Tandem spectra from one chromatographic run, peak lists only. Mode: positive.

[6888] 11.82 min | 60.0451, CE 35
59.0611;1000
60.0452;85
60.0564;75
60.0581;12
60.0644;38
60.0815;17

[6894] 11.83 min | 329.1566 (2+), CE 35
70.0658;188
84.0813;153
127.0865;90
129.0185;210
129.1023;134
153.0659;296
157.0132;115
175.1191;222
195.0766;621
195.0870;95
269.1243;114
270.1083;458
312.1303;209
329.1567;1000

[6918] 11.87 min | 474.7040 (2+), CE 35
70.0658;823
74.0607;243
84.0450;427
84.0813;226
102.0553;468
127.0869;326
129.1023;289
141.0659;488
158.0925;221
159.0764;996
175.1190;1000
187.0714;803
347.1677;399
661.2892;472

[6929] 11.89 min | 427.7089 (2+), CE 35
70.0658;1000
84.0814;379
90.0555;273
129.1023;458
136.0618;389
152.0567;256
175.1194;165
207.2721;161
244.1656;256
248.1130;265
304.8791;162
372.2240;213
427.7098;748
483.1943;539

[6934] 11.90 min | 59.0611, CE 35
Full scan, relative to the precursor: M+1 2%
59.0611;1000

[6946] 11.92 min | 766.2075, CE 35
415.1807;390
466.7386;325
470.1883;611
523.2806;563
523.7839;348
561.2888;904
572.8151;1000
573.3138;755
622.3467;488
622.8490;469
672.8719;557
689.3823;526
739.5226;530
739.7755;819

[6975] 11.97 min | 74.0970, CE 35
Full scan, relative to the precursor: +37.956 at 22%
50.3697;23
56.0503;114
57.4981;23
59.5924;23
59.7758;23
62.0093;25
63.1869;22
64.4450;23
64.4609;29
64.4989;22
67.1026;23
69.8123;22
74.0970;1000

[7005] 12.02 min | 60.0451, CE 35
59.0611;1000
60.0451;80
60.0564;69
60.0582;13
60.0644;42
60.0815;12

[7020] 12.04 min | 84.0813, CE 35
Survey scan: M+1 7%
55.0549;23
56.0503;169
61.9913;18
84.0814;1000

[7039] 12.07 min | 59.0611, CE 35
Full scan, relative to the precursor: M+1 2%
59.0611;1000
59.0872;6

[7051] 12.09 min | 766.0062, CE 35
470.1889;796
523.2808;725
561.2896;653
572.8130;1000
573.3148;467
622.3461;558
652.2573;352
689.3787;586
690.3831;367
739.7705;369
746.2927;464
747.8981;543
748.1976;477
748.5019;375

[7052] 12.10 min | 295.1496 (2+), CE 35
70.0658;1000
84.0813;570
116.0709;784
129.1022;321
198.1131;245
211.0709;375
242.1028;397
259.1284;625
260.1124;512
276.1445;287
277.1396;529
295.1500;830
304.8624;611
304.8846;557

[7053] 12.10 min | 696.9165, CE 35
444.2076;167
466.7391;209
470.1881;292
523.2822;496
523.7817;333
561.2877;456
572.8135;1000
573.3158;464
622.3484;468
622.8508;303
672.8723;251
674.3710;158
676.1241;138
689.3821;190

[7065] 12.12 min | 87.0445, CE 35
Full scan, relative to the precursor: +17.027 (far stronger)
62.9780;90
69.0342;374
69.9106;102
70.0658;1000
87.0446;548

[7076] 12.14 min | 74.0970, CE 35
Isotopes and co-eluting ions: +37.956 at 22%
56.0502;89
57.8556;17
61.3182;17
61.9278;21
63.7725;18
64.4152;19
66.9955;25
74.0971;1000

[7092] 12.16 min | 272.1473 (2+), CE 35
67.0911;205
69.8732;202
70.0658;490
73.6121;218
81.0210;195
84.0814;1000
129.1023;642
175.1189;478
181.1329;272
204.3508;533
213.0865;227
268.1402;262
272.1474;495
304.8788;487

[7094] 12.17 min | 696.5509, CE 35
415.1809;187
426.1971;213
466.7384;383
470.1873;393
523.2799;289
523.7783;223
561.2874;530
572.8148;1000
573.3162;782
622.3487;639
623.3495;314
665.6387;192
672.8719;284
687.2944;213

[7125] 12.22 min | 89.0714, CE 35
61.0114;1000
70.0659;557
72.0451;871
72.0815;255

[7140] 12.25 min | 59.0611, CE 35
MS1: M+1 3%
59.0611;1000

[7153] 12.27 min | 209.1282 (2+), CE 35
59.6002;11
69.6043;12
70.0658;58
76.4644;11
84.0814;117
95.5875;12
112.0758;15
125.0711;199
153.0656;28
154.0737;26
164.0705;13
175.1188;14
181.1335;66
209.1284;1000

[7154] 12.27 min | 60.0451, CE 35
59.0611;1000
60.0451;82
60.0563;70
60.0581;15
60.0645;41
60.0815;13

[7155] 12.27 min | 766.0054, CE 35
470.1880;1000
523.2807;948
561.2915;733
562.2900;663
572.8137;897
672.8710;664
689.3831;890
695.4061;552
726.8139;523
735.3962;592
739.6534;524
747.8030;787
748.1979;691
748.3016;686

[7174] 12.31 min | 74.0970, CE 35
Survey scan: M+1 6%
50.8191;20
56.0502;105
57.0343;17
57.0900;20
59.9512;20
62.3221;20
63.6660;20
64.6395;18
64.7093;20
64.7110;19
64.7279;24
64.7459;24
67.6741;19
74.0970;1000

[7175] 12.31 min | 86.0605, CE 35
68.0501;60
69.0342;562
86.0606;1000

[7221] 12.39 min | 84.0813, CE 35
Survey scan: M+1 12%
56.0502;148
84.0813;1000

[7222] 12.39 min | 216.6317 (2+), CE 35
64.8970;94
70.0658;206
70.3005;127
84.0449;104
84.0813;1000
129.1022;104
130.0861;105
158.0919;106
175.1189;331
208.1179;132
304.1612;299
304.8663;496
417.3764;129
417.4120;116

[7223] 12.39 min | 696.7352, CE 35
470.1852;363
500.2872;308
523.2798;1000
523.7823;395
561.2867;351
572.8165;468
573.3150;470
622.8451;758
623.3513;426
673.3719;568
676.7419;321

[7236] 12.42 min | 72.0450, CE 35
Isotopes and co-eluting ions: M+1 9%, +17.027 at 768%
51.7536;25
54.0346;141
55.0550;69
55.5362;26
55.5807;24
55.6557;20
56.0503;34
57.2827;20
57.7121;30
59.9109;32
62.1754;27
70.0765;27
72.0450;1000

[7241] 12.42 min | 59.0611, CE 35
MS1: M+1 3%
58.0659;6
59.0611;1000

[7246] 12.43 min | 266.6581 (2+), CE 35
70.0658;161
84.0813;1000
116.0705;169
128.0705;309
129.1023;333
137.1074;312
175.1189;94
212.0913;91
221.1645;719
225.8530;89
230.1020;163
248.1129;866
258.1443;142
371.1678;104

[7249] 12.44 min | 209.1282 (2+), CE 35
70.0658;54
84.0813;76
112.0759;10
125.0711;198
126.0744;7
149.0595;6
153.0658;22
154.0738;21
181.1334;61
204.9272;10
204.9370;6
209.1283;1000
304.8659;8

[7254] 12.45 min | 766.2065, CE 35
470.1887;362
523.2805;444
561.2863;575
572.8119;408
573.3163;357
573.8146;338
672.8682;368
739.7799;418
739.8881;403
741.1083;337
746.2982;1000
747.9048;417
747.9975;525
763.3995;375

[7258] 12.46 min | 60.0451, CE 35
59.0611;1000
60.0451;76
60.0564;58
60.0582;13
60.0645;38
60.0815;14

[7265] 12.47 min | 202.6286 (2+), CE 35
53.6184;127
53.6563;129
57.6783;171
64.6616;157
69.9198;130
84.0813;1000
85.0846;132
129.1024;285
130.0863;161
147.1129;166
194.1160;159
258.1451;208
272.5652;126
320.8382;147

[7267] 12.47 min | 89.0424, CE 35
60.0452;70
61.0114;71
70.0659;116
72.0450;1000
72.0814;41
89.0424;82

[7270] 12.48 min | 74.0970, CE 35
52.6186;20
53.8120;20
55.8015;18
55.8969;24
56.0503;97
57.8586;20
60.0626;18
60.1302;20
62.3738;20
64.8664;22
67.3400;20
67.3583;20
69.7923;19
74.0971;1000

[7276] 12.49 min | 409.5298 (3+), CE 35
86.0606;726
129.1024;892
145.0973;1000
150.5656;538
155.0445;543
329.1929;833
339.3458;515
346.8392;567
395.2626;520
449.1787;581
491.3596;510
547.7916;743
841.6028;525
1008.4899;557

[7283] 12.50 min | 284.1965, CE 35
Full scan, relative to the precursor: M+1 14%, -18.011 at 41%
57.9677;260
59.9017;279
84.0813;483
174.9096;310
175.9261;334
193.1339;461
204.7604;591
209.1860;329
239.1389;1000
253.1785;360
273.3352;334
284.1968;489

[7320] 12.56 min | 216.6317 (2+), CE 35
60.0564;76
70.0659;142
80.8775;76
84.0813;1000
112.0872;108
129.1024;185
130.0863;96
175.1191;188
204.9801;135
216.6320;75
286.1506;72
304.1612;346
304.8662;107
304.8839;78

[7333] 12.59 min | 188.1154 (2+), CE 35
84.0450;954
100.0760;222
100.5919;622
102.0553;651
117.1024;330
130.0498;400
133.5969;919
156.1077;327
165.1129;583
169.0969;384
183.1492;1000
188.1154;395
228.1710;390
246.1800;337

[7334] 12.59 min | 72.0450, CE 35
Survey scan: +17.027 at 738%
50.6190;13
54.0346;186
55.0186;19
55.0550;40
62.0288;12
64.4672;13
64.7672;12
66.9990;13
69.9434;13
69.9715;13
72.0450;1000

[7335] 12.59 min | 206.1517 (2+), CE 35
55.6117;34
58.0660;28
64.6813;31
70.0657;31
79.5140;29
84.0813;103
87.0445;36
88.7871;28
149.0234;107
206.1519;1000
225.0430;51
241.1547;62
262.7944;28
292.8578;30

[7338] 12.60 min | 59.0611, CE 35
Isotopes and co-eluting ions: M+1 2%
58.0658;5
59.0351;7
59.0611;1000
59.0864;7

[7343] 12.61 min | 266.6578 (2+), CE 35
70.0658;118
84.0813;1000
116.0707;143
128.0708;219
129.1026;390
130.0864;188
137.1074;213
175.1191;130
182.0808;136
221.1645;422
230.1022;144
248.1127;845
258.1457;144
387.1857;127

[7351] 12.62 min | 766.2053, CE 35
522.5384;623
523.2782;691
561.2885;1000
622.3474;798
736.3907;858
747.6983;854

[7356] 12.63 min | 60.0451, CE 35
59.0611;1000
60.0451;83
60.0564;65
60.0581;16
60.0644;36
60.0815;16

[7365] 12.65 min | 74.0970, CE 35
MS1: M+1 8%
51.0938;17
55.7010;17
56.0502;75
64.7298;17
64.7335;18
64.7539;24
67.3091;20
67.3711;17
70.1778;19
70.2282;19
70.5601;16
70.9940;17
71.8207;18
74.0971;1000

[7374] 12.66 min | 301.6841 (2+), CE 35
55.5783;281
55.9364;305
61.3686;280
70.0658;664
72.7309;290
74.0607;296
84.0812;919
129.1022;1000
175.1187;756
200.6370;319
211.1442;309
272.1714;978
301.6843;436
304.8737;313

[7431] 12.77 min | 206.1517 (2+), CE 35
58.0659;20
70.0658;12
84.0813;80
128.1073;18
138.0912;16
143.1541;11
149.0232;15
183.1493;21
183.6231;13
184.1571;49
184.6587;13
206.1519;1000
241.1543;84
284.1968;10

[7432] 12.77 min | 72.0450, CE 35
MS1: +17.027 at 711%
54.0346;124
55.0550;72
56.0503;31
57.0580;26
61.5168;22
63.8737;22
63.9586;25
63.9606;21
66.4994;23
66.5361;25
69.2265;28
69.2482;27
69.2691;23
72.0450;1000

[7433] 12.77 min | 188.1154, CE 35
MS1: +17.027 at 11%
64.0567;381
70.0659;369
84.0449;850
88.0221;685
100.0759;444
102.0554;632
117.1025;600
129.0184;780
130.0500;392
149.1775;374
156.1075;635
165.1128;825
169.0974;386
183.1492;1000

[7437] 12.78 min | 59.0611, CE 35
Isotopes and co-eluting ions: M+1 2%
58.0659;6
59.0611;1000

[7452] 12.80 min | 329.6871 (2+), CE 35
70.0658;1000
84.0813;445
112.0872;190
120.0809;157
121.0648;215
129.0185;604
129.1023;361
139.0025;313
157.0132;168
240.1457;169
268.1401;815
329.6868;351
387.2133;218
415.2083;249

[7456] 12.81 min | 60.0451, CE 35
59.0353;7
59.0611;1000
60.0451;67
60.0564;64
60.0582;17
60.0645;39
60.0815;21

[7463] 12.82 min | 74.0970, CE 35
51.8166;16
56.0502;55
57.0341;23
64.5044;19
64.6865;18
67.0278;19
67.0785;17
67.1579;20
69.8699;17
69.9875;18
74.0970;1000

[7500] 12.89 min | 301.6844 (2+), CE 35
64.5526;244
70.0659;461
74.0606;400
84.0813;716
129.1023;822
130.0863;634
175.1073;236
175.1188;429
203.4138;599
272.1717;1000
273.1735;201
304.8672;569
329.1935;431
400.2669;395

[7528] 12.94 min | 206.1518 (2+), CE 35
58.0659;16
60.0815;10
84.0813;78
128.1072;18
138.0915;16
143.1544;10
149.0234;10
183.1493;22
184.1571;51
203.1955;10
206.1519;1000
241.1545;96
242.1581;10
284.1973;11

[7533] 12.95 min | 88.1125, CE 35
58.0062;105
70.0658;1000
70.9451;99
72.0450;676
88.1127;152

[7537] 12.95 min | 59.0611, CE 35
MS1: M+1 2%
59.0611;1000

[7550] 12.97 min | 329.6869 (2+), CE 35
70.0658;935
84.0813;684
121.0651;1000
129.0183;604
129.1025;451
138.0915;387
139.0030;218
157.0134;279
175.1193;250
185.0805;246
268.1407;905
329.6869;752
387.2132;242
415.2100;401

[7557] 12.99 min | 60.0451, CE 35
59.0296;7
59.0611;1000
60.0452;75
60.0564;55
60.0582;11
60.0645;41
60.0816;18

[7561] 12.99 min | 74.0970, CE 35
55.5395;19
56.0503;80
57.0342;23
57.0707;34
61.9593;18
64.4800;18
64.4940;25
64.6290;16
66.7950;18
67.1828;19
67.1853;16
74.0971;1000

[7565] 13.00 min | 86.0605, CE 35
61.9046;60
67.0004;68
69.0342;352
86.0606;1000

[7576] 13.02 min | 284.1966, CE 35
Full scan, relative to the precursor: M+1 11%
84.0812;424
88.0474;403
98.0877;372
114.0019;349
125.8679;339
146.0270;745
150.9611;453
167.0817;613
193.1333;461
209.0921;1000
214.0142;431
226.1190;469
239.1386;973
284.1964;654

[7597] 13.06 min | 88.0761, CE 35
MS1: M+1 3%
70.0088;10
70.0659;49
72.0451;27
88.0762;1000

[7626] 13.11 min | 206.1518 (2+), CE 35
58.0659;15
60.0815;14
84.0813;77
128.1071;17
138.0914;11
143.1543;12
149.0232;17
183.1492;13
184.1570;35
203.9663;13
206.1518;1000
241.1544;92
284.1964;10
304.8723;17

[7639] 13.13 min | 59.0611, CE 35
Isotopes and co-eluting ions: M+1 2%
59.0355;5
59.0611;1000
59.0874;5

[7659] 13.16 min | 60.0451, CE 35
59.0611;1000
60.0452;80
60.0563;61
60.0581;15
60.0645;32
60.0815;15

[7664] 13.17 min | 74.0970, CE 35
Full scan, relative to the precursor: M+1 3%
52.3192;17
53.6584;19
53.7871;18
55.9915;20
56.0502;78
57.0343;28
57.0454;22
57.0706;86
58.2108;20
59.8520;21
74.0971;1000

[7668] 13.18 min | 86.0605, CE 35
69.0342;383
78.8891;66
86.0607;1000

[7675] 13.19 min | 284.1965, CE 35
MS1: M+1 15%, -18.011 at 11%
58.0137;314
64.9394;253
64.9595;259
65.0148;280
66.0802;290
79.9853;277
86.9143;265
193.1338;551
204.7626;587
209.0922;1000
226.1187;474
239.1384;462

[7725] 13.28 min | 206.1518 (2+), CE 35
58.0659;27
68.8508;19
76.1645;19
84.0814;101
87.0446;25
128.1071;26
149.0238;69
150.0266;21
184.1572;49
203.2438;55
206.1520;1000
225.0428;32
241.1548;99
304.8767;51

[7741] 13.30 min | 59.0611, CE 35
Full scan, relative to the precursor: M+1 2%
58.0659;39
59.0611;1000
59.0868;5

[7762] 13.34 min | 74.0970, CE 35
53.4735;15
53.8945;13
56.0503;46
57.0706;51
57.4913;12
61.8137;14
64.0813;14
64.4153;16
64.4551;18
74.0971;1000

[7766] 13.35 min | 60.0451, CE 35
58.0659;473
60.0451;1000

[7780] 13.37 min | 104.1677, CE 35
58.0659;74
60.0815;1000

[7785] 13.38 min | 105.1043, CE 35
58.0659;98
59.0738;50
60.0815;1000
61.0849;90

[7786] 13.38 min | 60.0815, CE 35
58.0659;308
60.0815;1000

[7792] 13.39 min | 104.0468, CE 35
58.0659;81
59.0738;33
60.0815;1000
87.0447;31

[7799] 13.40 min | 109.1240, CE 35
61.0761;9
62.0838;6
63.0916;161
109.1241;1000

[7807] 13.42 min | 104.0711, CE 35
58.0660;61
59.0737;31
60.0815;1000

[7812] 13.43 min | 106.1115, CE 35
58.0659;134
59.0693;74
60.0451;94
60.0815;743
61.0786;144
61.0849;1000
106.1109;708
106.1146;223

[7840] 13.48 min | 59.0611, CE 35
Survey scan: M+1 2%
58.0659;231
59.0348;5
59.0611;1000
59.0868;7

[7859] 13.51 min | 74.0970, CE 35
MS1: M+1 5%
50.4326;11
55.7597;12
56.0503;46
57.0343;27
57.0707;24
60.6264;12
61.7652;13
61.8005;11
61.8134;11
64.1453;12
64.3399;13
67.0366;13
72.5787;12
74.0971;1000

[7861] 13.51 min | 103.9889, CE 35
58.0659;83
60.0815;1000

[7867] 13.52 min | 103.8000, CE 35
58.0660;53
60.0815;1000

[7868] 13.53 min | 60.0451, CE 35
58.0659;1000
60.0452;558

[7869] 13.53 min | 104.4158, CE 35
58.0659;89
60.0815;1000

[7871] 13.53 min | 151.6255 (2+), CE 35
56.9778;28
58.0659;171
59.0737;243
59.8273;30
64.6024;28
84.0814;41
89.0602;64
106.0656;34
114.1281;53
127.1993;27
128.6230;168
134.0602;52
151.6256;1000
269.6867;28

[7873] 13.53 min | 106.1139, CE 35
58.0659;89
59.0693;79
60.0815;795
61.0849;1000
106.1116;588
106.1146;209

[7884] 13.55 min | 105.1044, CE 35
58.0659;73
59.9831;32
60.0815;1000
61.0849;52
73.1044;30
86.9519;31

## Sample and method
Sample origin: Bacteroides fragilis
Instrument: Thermo Q-Exactive HF
Strain: ATCC 25285
Treatment: 13C-labelled inulin tracer
Method: HILIC-HRMS
Time: 24 h
Material: microbial cells
This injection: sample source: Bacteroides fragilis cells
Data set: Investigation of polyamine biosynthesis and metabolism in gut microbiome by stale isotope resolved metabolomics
